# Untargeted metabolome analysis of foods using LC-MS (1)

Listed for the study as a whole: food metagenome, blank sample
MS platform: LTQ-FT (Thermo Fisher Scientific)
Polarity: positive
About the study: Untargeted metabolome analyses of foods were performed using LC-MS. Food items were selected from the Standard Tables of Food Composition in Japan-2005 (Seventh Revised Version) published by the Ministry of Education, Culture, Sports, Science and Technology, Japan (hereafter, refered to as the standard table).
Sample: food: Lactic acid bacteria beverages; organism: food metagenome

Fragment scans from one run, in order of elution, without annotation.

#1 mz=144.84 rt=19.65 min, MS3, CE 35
72.860	99
84.973	609
87.105	216
97.027	88
98.974	197
100.943	126
114.965	356
127.066	999

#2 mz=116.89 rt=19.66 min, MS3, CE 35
56.899	109
68.892	229
70.762	102
80.901	188
98.800	999

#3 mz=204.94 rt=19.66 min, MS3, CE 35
116.785	75
135.146	146
148.966	122
150.992	45
158.914	206
160.909	71
163.237	307
168.798	89
177.160	999
186.956	357

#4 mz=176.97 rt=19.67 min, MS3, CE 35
130.983	446
148.904	999
158.980	719

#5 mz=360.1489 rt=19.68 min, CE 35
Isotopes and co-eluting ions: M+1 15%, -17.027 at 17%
180.036	51
288.932	148
306.801	119
324.319	311
325.014	999
342.244	209
342.967	672

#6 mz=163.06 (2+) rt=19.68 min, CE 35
96.888	73
114.882	68
116.926	609
126.884	147
134.856	244
144.948	999

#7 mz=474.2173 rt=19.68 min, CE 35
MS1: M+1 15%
162.839	112
288.888	190
293.846	173
311.944	439
324.812	999
342.975	556
348.301	40
417.123	53
419.420	128
420.336	186
427.170	45
437.364	71
438.187	134
441.430	154
455.140	75
456.075	246
456.709	87
465.191	145

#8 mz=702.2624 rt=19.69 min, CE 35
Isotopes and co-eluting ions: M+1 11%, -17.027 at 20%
220.377	710
545.774	775
630.734	999

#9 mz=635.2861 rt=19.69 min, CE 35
387.310	43
429.237	70
447.251	999
470.239	156
488.268	87
599.281	105
617.330	352

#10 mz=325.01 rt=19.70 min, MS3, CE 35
126.902	317
144.874	633
163.000	801
258.587	516
270.934	699
288.205	435
289.170	999
306.874	259

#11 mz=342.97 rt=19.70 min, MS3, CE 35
159.912	574
255.205	400
297.016	999
324.019	572
325.134	320

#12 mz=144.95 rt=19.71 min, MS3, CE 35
84.241	109
84.919	351
86.827	95
98.254	104
99.002	116
109.145	147
115.033	149
116.880	59
124.955	120
126.954	999
